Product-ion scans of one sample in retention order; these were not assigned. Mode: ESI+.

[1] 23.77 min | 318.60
+++ > 20 %: 161.0941, 312.3272, 313.3303
++ 5–20 %: 60.0794, 89.0569, 133.0834, 135.0420, 161.0994, 232.0710, 232.0753, 311.1622, 312.3545, 312.3644, 313.3402, 313.3452, 313.3551
+ ≤ 5 %: 57.0671, 57.0703, 116.1059, 162.0952, 311.1697, 313.3651

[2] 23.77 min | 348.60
+++ > 20 %: 57.0682, 69.0692, 89.0542, 89.0582, 89.0622, 105.0685, 123.1137, 130.0754, 133.0802, 164.9187, 184.8851, 192.0968, 203.0470, 210.1066, 210.1106, 210.1167, 211.1150, 326.9660, 327.0752, 327.0828, 331.2086, 332.3311

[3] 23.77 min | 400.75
+++ > 20 %: 89.0569, 89.0595, 95.0839, 133.0834, 164.9169, 180.8909, 184.8851, 184.8890, 283.2562, 283.2680, 311.2811, 311.2885, 311.2935, 311.3009, 327.0701, 327.0752, 327.0803, 328.0813, 369.1166, 369.1328, 388.3895, 399.1811

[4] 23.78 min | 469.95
+++ > 20 %: 133.0834, 239.1493, 283.1758, 443.1760, 457.3456, 458.3519
++ 5–20 %: 89.0582, 164.9187, 177.1102, 387.1041, 387.1290, 443.2114, 443.3178, 443.3415, 457.3787, 459.1697, 459.1818

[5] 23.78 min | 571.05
+++ > 20 %: 133.0850, 327.1996, 499.2427, 517.3550, 545.3990, 546.4059, 561.3786
++ 5–20 %: 89.0595, 164.9224, 177.1102, 371.2260, 515.2593, 517.3710, 518.3485, 519.3430, 531.2473, 540.4500, 555.2984, 562.3835

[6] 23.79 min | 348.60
+++ > 20 %: 89.0582, 109.0995, 130.0755, 133.0835, 164.9152, 192.0989, 192.1028, 203.0451, 203.0491, 210.0985, 210.1067, 210.1107, 326.9611, 326.9687, 327.0753, 327.0779, 327.0830, 332.3288
++ 5–20 %: 57.0672, 83.0826, 326.9560, 328.0789

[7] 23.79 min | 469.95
+++ > 20 %: 387.1126, 443.1792, 443.3269, 457.3489, 458.3461, 458.3582
++ 5–20 %: 89.0569, 133.0818, 164.9206, 177.1121, 283.1760, 443.2176, 444.1786, 457.3098, 459.1700, 459.1850

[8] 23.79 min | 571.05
+++ > 20 %: 133.0835, 327.1998, 499.2398, 517.3521, 545.4025, 546.4128, 555.3152, 561.3756, 562.3805
++ 5–20 %: 89.0582, 164.9170, 177.1103, 371.2208, 500.2378, 531.2346, 531.3867, 547.2302, 547.3451, 563.3730

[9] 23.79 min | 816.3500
+++ > 20 %: 133.0835, 649.4232, 803.3369, 804.3438
++ 5–20 %: 355.0692, 459.2753, 649.4374, 650.4288, 651.4173, 653.3212, 677.4734, 677.4990, 679.4223, 685.4365, 693.4647, 707.4976, 721.4938, 730.5339, 731.5170, 737.4978, 786.3898, 805.3395

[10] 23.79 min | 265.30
+++ > 20 %: 57.0682, 256.2609, 256.2654
++ 5–20 %: 69.0681, 71.0822, 71.0846, 88.0740, 102.0883, 102.0911, 158.1500, 257.2619, 257.2664, 257.2709
+ ≤ 5 %: 55.0523, 74.0586, 83.0851, 95.0812, 109.0995, 116.1029, 116.1059, 256.2946, 257.2799

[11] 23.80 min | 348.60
+++ > 20 %: 57.0682, 73.0461, 89.0569, 89.0596, 109.0995, 130.0739, 164.9170, 192.0950, 192.0989, 203.0491, 210.1067, 210.1128, 210.1168, 324.3189, 326.9560, 326.9637, 326.9687, 327.0652, 327.0753, 327.0830, 328.0764, 328.9644

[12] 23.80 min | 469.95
+++ > 20 %: 443.1732, 457.3489, 458.3521
++ 5–20 %: 164.9170, 184.8833, 387.1098, 443.3269, 443.3417, 444.1905, 457.3038, 459.1760

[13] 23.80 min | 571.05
+++ > 20 %: 499.2430, 517.3457, 531.2637, 545.3993, 546.4095, 561.3789, 562.3871
++ 5–20 %: 89.0596, 133.0835, 164.9188, 327.2023, 371.2262, 531.3834, 547.2302, 555.2987, 562.3672

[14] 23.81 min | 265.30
+++ > 20 %: 57.0693, 256.2631
++ 5–20 %: 55.0513, 55.0534, 69.0693, 71.0822, 71.0846, 81.0681, 88.0740, 88.0780, 102.0883, 102.0926, 107.0825, 158.1500, 158.1535, 158.1571, 257.2641, 257.2709
+ ≤ 5 %: 81.0706, 95.0826, 102.0954, 116.1059

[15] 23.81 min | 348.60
+++ > 20 %: 89.0569, 89.0609, 192.0950, 203.0551, 210.1087, 326.9586, 326.9636, 327.0677, 327.0728, 327.0779, 327.0829, 332.3390
++ 5–20 %: 57.0693, 81.0668, 95.0853, 129.0672, 130.0739, 133.0851, 192.0989, 324.3316, 327.9696, 328.9644

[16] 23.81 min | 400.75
+++ > 20 %: 89.0569, 109.1010, 133.0851, 164.9206, 180.8947, 184.8871, 283.2634, 284.2637, 311.3011, 327.0804, 369.1248, 385.2808, 399.1813

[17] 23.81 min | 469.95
+++ > 20 %: 387.1153, 443.1732, 457.3518, 458.3491
++ 5–20 %: 164.9170, 443.3358, 444.1845, 457.3248, 459.1760

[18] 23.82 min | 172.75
+++ > 20 %: 55.0534, 57.0682, 62.9274, 67.0530, 77.0357, 77.0381, 79.0534, 81.0668, 91.0525, 93.0702, 109.0966, 109.0995
++ 5–20 %: 64.9252, 65.0372, 81.0694, 86.0568, 86.0594, 93.0661, 102.0897, 105.0685, 107.0477, 107.0825

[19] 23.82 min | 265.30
+++ > 20 %: 57.0682, 256.2631
++ 5–20 %: 55.0534, 69.0681, 71.0811, 71.0846, 74.0562, 88.0727, 102.0897, 116.1044, 158.1518, 257.2641, 257.2731
+ ≤ 5 %: 71.0870, 74.0598, 81.0681, 95.0853, 107.0869, 131.0829, 158.1465, 256.3013, 257.2776

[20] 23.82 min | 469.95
+++ > 20 %: 89.0582, 133.0835, 283.1713, 443.1791, 457.3488, 458.3521
++ 5–20 %: 164.9188, 177.1102, 239.1494, 387.1181, 443.2087, 443.3299, 459.1760

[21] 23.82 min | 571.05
+++ > 20 %: 89.0569, 133.0818, 177.1102, 327.1997, 371.2261, 499.2398, 500.2440, 517.3552, 545.3992, 546.4062, 555.3053, 561.3755, 562.3805
++ 5–20 %: 443.1703, 531.2346, 540.4503, 547.2301, 556.2916

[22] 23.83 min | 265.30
+++ > 20 %: 57.0683, 256.2610
++ 5–20 %: 71.0847, 71.0870, 81.0669, 88.0741, 102.0898, 158.1501, 257.2643, 257.2711
+ ≤ 5 %: 55.0534, 69.0658, 69.0705, 71.0480, 74.0599, 81.0694, 95.0854, 116.1045, 256.2835, 256.2880, 256.3015, 257.2801

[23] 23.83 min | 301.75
+++ > 20 %: 135.0422, 135.0454, 161.0943
++ 5–20 %: 55.0534, 57.0683, 57.0714, 69.0670, 81.0656, 91.0512, 95.0840, 105.0700, 119.0851, 121.0989, 164.9189, 164.9225, 177.0525, 184.8854, 184.8892, 186.9142, 203.0993, 210.1068, 294.2409

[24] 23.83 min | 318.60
+++ > 20 %: 161.0960, 312.3275
++ 5–20 %: 57.0704, 89.0583, 133.0884, 135.0438, 232.0777, 311.1651, 313.3307, 313.3605
+ ≤ 5 %: 60.0795, 105.0312, 109.0996, 116.1030, 162.0954, 311.2914, 314.3403

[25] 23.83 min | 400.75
+++ > 20 %: 73.0438, 109.1011, 164.9135, 164.9171, 184.8854, 184.8911, 200.8588, 283.2565, 283.2612, 283.2707, 284.2662, 311.2939, 311.3038, 327.0705, 327.0781, 327.0883, 369.1197, 369.1251, 383.1842, 399.1703, 399.1760, 399.1816

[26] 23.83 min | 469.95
+++ > 20 %: 89.0570, 133.0852, 283.1762, 443.1794, 457.3492, 458.3554
++ 5–20 %: 164.9189, 184.8892, 239.1517, 387.1128, 443.3331, 444.1819, 444.3387, 459.1853

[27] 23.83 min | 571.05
+++ > 20 %: 89.0583, 133.0852, 177.1104, 327.2025, 499.2307, 517.3460, 531.2414, 531.2608, 545.3996, 546.4033, 555.3057, 561.3759, 562.3776
++ 5–20 %: 164.9225, 180.8911, 371.2237, 443.1647, 515.2631, 518.3491, 547.2206, 547.3520, 556.3217

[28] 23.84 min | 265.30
+++ > 20 %: 57.0683, 256.2633
++ 5–20 %: 55.0534, 69.0670, 71.0823, 71.0847, 74.0575, 88.0714, 88.0754, 102.0898, 116.1045, 158.1519, 241.0638, 256.2858, 257.2553, 257.2621, 257.2665, 257.2711
+ ≤ 5 %: 74.0599, 95.0840, 105.0686, 256.2948

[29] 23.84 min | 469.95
+++ > 20 %: 387.1128, 443.1794, 457.3462, 458.3524
++ 5–20 %: 89.0556, 133.0852, 164.9153, 184.8854, 283.1762, 443.3272, 444.1789, 457.3161, 459.1793

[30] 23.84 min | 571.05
+++ > 20 %: 89.0583, 133.0836, 177.1085, 327.2025, 499.2339, 517.3492, 545.3996, 561.3759
++ 5–20 %: 371.2210, 515.2631, 518.3395, 531.2608, 540.4539, 546.4000, 555.3123, 556.2919, 562.3742

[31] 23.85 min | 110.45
+++ > 20 %: 51.0210, 55.0534, 58.0641, 59.0707, 62.9285, 65.0372, 67.0530, 77.0369, 79.0534, 80.9721, 91.0525, 93.0417
++ 5–20 %: 53.0379, 57.0322, 57.0693, 64.9252, 66.0316, 66.0339, 69.0436, 69.0681, 81.0668, 81.0694

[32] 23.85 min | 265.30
+++ > 20 %: 57.0682, 256.2609, 256.2654
++ 5–20 %: 55.0513, 55.0534, 71.0846, 88.0727, 88.0753, 102.0869, 102.0897, 116.1029, 158.1483, 158.1518, 257.2619, 257.2687, 257.2732
+ ≤ 5 %: 69.0681, 69.0704, 88.0806, 109.0966, 131.0829, 256.2879

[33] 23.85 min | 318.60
+++ > 20 %: 89.0583, 135.0421, 161.0942, 312.3274, 313.3280
++ 5–20 %: 57.0682, 133.0851, 162.0989, 232.0733, 311.1625, 313.3628
+ ≤ 5 %: 55.0513, 60.0784, 71.0834, 95.0840, 98.9805, 109.1010, 116.1045, 135.0519, 177.0542, 177.1103, 314.3377

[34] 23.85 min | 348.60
+++ > 20 %: 57.0693, 73.0449, 89.0583, 95.0826, 107.0840, 164.9171, 164.9225, 184.8891, 192.0989, 203.0492, 210.1047, 210.1087, 210.1169, 326.9561, 326.9662, 326.9738, 327.0678, 327.0754, 327.0805, 327.0855, 331.2089, 338.3390

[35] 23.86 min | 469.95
+++ > 20 %: 89.0569, 133.0835, 283.1761, 387.1099, 443.1763, 443.3329, 457.3459, 458.3492, 459.1791
++ 5–20 %: 164.9189, 177.1047, 239.1494, 457.3039

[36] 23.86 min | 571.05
+++ > 20 %: 89.0583, 133.0835, 177.1122, 327.2024, 371.2208, 415.2484, 499.2430, 500.2410, 517.3489, 518.3521, 531.2379, 531.3868, 540.4438, 545.4092, 546.4063, 547.3288, 555.2988, 561.3724, 562.3806
++ 5–20 %: 443.1852

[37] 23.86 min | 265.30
+++ > 20 %: 57.0682, 256.2632
++ 5–20 %: 55.0534, 69.0693, 71.0834, 74.0586, 74.0611, 88.0740, 102.0883, 116.1045, 158.1500, 257.2574, 257.2642, 257.2709, 258.2671
+ ≤ 5 %: 69.0669, 81.0681, 83.0826, 109.0981, 109.1010, 121.1003, 256.2879

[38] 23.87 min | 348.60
+++ > 20 %: 57.0693, 89.0569, 164.9207, 192.0970, 203.0512, 210.1067, 210.1108, 210.1148, 210.1189, 326.9586, 326.9662, 326.9713, 327.0678, 327.0779, 327.0830, 327.0906, 327.9722, 328.9644, 331.2063, 340.3535
++ 5–20 %: 81.0681, 340.3949

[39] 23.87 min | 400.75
+++ > 20 %: 89.0556, 89.0583, 89.0609, 133.0867, 164.9117, 164.9189, 180.8929, 184.8891, 283.2540, 283.2611, 283.2658, 283.2729, 311.2937, 311.3011, 311.3086, 327.0779, 369.1222, 385.3056, 388.3953, 393.3020, 399.1786, 399.1842

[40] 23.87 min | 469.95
+++ > 20 %: 133.0851, 164.9171, 283.1761, 387.1099, 443.1881, 457.3489, 458.3552, 459.1761
++ 5–20 %: 443.3359, 444.1846, 457.2949

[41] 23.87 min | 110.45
+++ > 20 %: 51.0220, 53.0380, 55.0534, 58.0641, 59.0697, 62.9274, 64.9252, 65.0372, 67.0531, 77.0370, 79.0522, 80.9709, 80.9734, 91.0525, 93.0431
++ 5–20 %: 57.0322, 57.0693, 64.9275, 69.0437, 69.0693, 80.9759, 81.0682

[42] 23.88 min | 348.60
+++ > 20 %: 164.9172, 210.1089, 210.1150, 326.9588, 326.9639, 326.9740, 327.0705, 327.0756, 327.0832
++ 5–20 %: 57.0693, 89.0583, 95.0840, 98.9820, 184.8892, 192.0932, 192.0990, 203.0493, 203.0533, 324.3242, 328.0792, 328.9595, 331.2065

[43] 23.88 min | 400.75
+++ > 20 %: 89.0570, 89.0596, 109.0981, 133.0820, 133.0852, 164.9154, 164.9190, 184.8835, 283.2613, 283.2660, 283.2707, 284.2663, 311.2914, 311.3013, 311.3063, 327.0654, 327.0730, 327.0807, 328.0792, 369.1170, 369.1224, 383.3271

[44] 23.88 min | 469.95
+++ > 20 %: 89.0583, 133.0836, 164.9154, 283.1762, 387.1156, 443.1824, 443.3184, 444.1848, 457.3462, 458.3555, 459.1763
++ 5–20 %: 457.3072

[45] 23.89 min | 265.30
+++ > 20 %: 57.0683, 256.2633
++ 5–20 %: 55.0524, 57.0661, 69.0693, 71.0835, 88.0741, 102.0884, 158.1484, 158.1519, 257.2643, 257.2711
+ ≤ 5 %: 74.0587, 81.0694, 95.0826, 97.0986, 109.0996, 116.1030, 116.1060, 256.2835

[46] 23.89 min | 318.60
+++ > 20 %: 89.0583, 161.0925, 312.3300, 313.3257
++ 5–20 %: 57.0672, 60.0784, 133.0820, 135.0405, 161.1032, 162.0954, 177.0506, 232.0734, 311.1602, 311.2939, 312.1614, 313.3655
+ ≤ 5 %: 95.0854, 109.0967, 116.1000, 121.0973, 215.0208, 314.3354

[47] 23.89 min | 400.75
+++ > 20 %: 89.0570, 89.0583, 164.9190, 180.8892, 180.8930, 184.8835, 184.8873, 283.2589, 283.2636, 284.2615, 311.2889, 311.2939, 311.3038, 311.3087, 327.0730, 327.0908, 369.1197, 369.1251, 369.1332, 376.3152, 399.1704, 399.1816

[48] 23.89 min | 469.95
+++ > 20 %: 164.9208, 387.1156, 443.1795, 443.3332, 457.3522, 458.3525, 459.1793
++ 5–20 %: 57.0672, 443.2179, 444.1789

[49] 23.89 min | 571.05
+++ > 20 %: 133.0836, 177.1085, 184.8854, 327.2025, 371.2292, 499.2402, 515.2504, 517.3524, 518.3427, 518.3651, 531.2350, 531.2544, 545.4030, 546.4033, 547.2240, 555.3024, 561.3793
++ 5–20 %: 164.9172, 443.1677

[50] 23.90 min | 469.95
+++ > 20 %: 133.0835, 164.9207, 387.1154, 443.1792, 443.3388, 457.3009, 457.3489, 458.3462, 459.1700, 459.1820
++ 5–20 %: 89.0583

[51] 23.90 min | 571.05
+++ > 20 %: 89.0583, 133.0851, 164.9171, 180.8929, 184.8872, 327.2023, 443.1851, 499.2398, 500.2409, 517.3489, 518.3520, 531.2443, 540.4471, 545.4058, 546.3997, 546.4161, 555.2888, 555.3087, 561.3856, 562.3872

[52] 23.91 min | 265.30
+++ > 20 %: 57.0682, 256.2632
++ 5–20 %: 55.0523, 71.0834, 71.0870, 88.0740, 88.0780, 102.0897, 158.1483, 257.2642
+ ≤ 5 %: 55.0555, 67.0530, 69.0669, 69.0693, 74.0574, 81.0681, 109.0995, 116.1044, 133.0997, 158.1535, 256.2834, 257.2776

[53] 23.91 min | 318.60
+++ > 20 %: 135.0421, 161.0941, 312.3323, 313.3255
++ 5–20 %: 57.0693, 60.0784, 89.0583, 109.1010, 116.1044, 133.0819, 136.0439, 162.0971, 177.0542, 232.0754, 311.1599, 311.2887, 313.3628
+ ≤ 5 %: 69.0693, 95.0839, 146.0744, 312.1661, 314.3252

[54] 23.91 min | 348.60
+++ > 20 %: 89.0569, 89.0596, 95.0839, 164.9189, 192.0969, 203.0491, 203.0531, 210.1087, 210.1189, 326.9586, 326.9637, 326.9688, 326.9763, 327.0728, 327.0779, 328.0815, 328.9542, 341.2683
++ 5–20 %: 57.0672, 57.0693, 121.1003, 340.3586

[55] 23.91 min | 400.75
+++ > 20 %: 89.0556, 89.0583, 123.1154, 133.0819, 164.9134, 164.9189, 184.8833, 184.8872, 283.2587, 283.2658, 284.2637, 311.2887, 311.2962, 327.0753, 327.0804, 327.0906, 369.1249, 369.1303, 376.3149, 382.4342, 382.4452, 399.1757

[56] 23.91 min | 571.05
+++ > 20 %: 89.0569, 133.0867, 177.1084, 327.2023, 371.2262, 499.2336, 499.2461, 500.2440, 517.3521, 518.3647, 531.2637, 545.4026, 546.4095, 555.2988, 561.3723
++ 5–20 %: 164.9189, 184.8891, 328.2086, 443.1792, 518.3488, 556.3049, 562.3739

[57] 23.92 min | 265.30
+++ > 20 %: 57.0672, 57.0693, 256.2634, 257.2666
++ 5–20 %: 55.0534, 69.0682, 71.0847, 88.0728, 88.0780, 102.0884, 102.0927, 116.1046, 158.1537
+ ≤ 5 %: 67.0519, 69.0705, 74.0563, 74.0599, 81.0694, 95.0840, 121.1004, 256.2881, 258.2696

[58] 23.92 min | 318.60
+++ > 20 %: 135.0438, 161.0943, 312.3277
++ 5–20 %: 57.0672, 60.0784, 162.0972, 311.1652, 313.3283, 313.3655
+ ≤ 5 %: 71.0847, 95.0827, 116.1046, 133.0852, 177.0581, 232.0735, 311.2964, 312.1664, 314.3354, 315.2321

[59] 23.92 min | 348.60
+++ > 20 %: 57.0683, 121.1004, 164.9172, 164.9208, 210.1089, 210.1130, 326.9564, 326.9614, 326.9665, 327.0655, 327.0731, 327.0782, 327.0909, 328.0844, 331.2091
++ 5–20 %: 192.0932, 192.0991, 203.0453, 203.0493, 210.0987, 324.3243, 340.3589

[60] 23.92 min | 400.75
+++ > 20 %: 81.0694, 89.0557, 164.9154, 164.9190, 180.8968, 184.8854, 283.2661, 283.2731, 311.2890, 311.2940, 311.2989, 312.2954, 327.0757, 327.0833, 369.1225, 376.3098, 376.3261, 382.4318, 382.4400, 393.2968, 399.1733, 399.1845

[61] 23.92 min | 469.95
+++ > 20 %: 164.9208, 387.1157, 443.1826, 444.1879, 457.3523, 458.3556, 459.1765
++ 5–20 %: 133.0852, 184.8873, 388.1190, 443.3333, 457.3073

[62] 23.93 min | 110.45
+++ > 20 %: 51.0220, 53.0370, 55.0524, 58.0641, 59.0718, 62.9274, 64.9264, 65.0361, 67.0531, 69.0682, 77.0370, 79.0522, 80.9721, 91.0526, 93.0432
++ 5–20 %: 55.0170, 57.0322, 57.0683, 64.9241, 66.0316, 69.0425, 81.0682

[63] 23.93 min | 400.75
+++ > 20 %: 57.0683, 133.0820, 164.9190, 180.8949, 184.8854, 283.2637, 311.2940, 327.0731, 369.1198, 376.3234, 382.4373, 383.3300, 385.2206, 399.1789

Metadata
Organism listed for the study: Water
Material: river water passive sampler extract
Method: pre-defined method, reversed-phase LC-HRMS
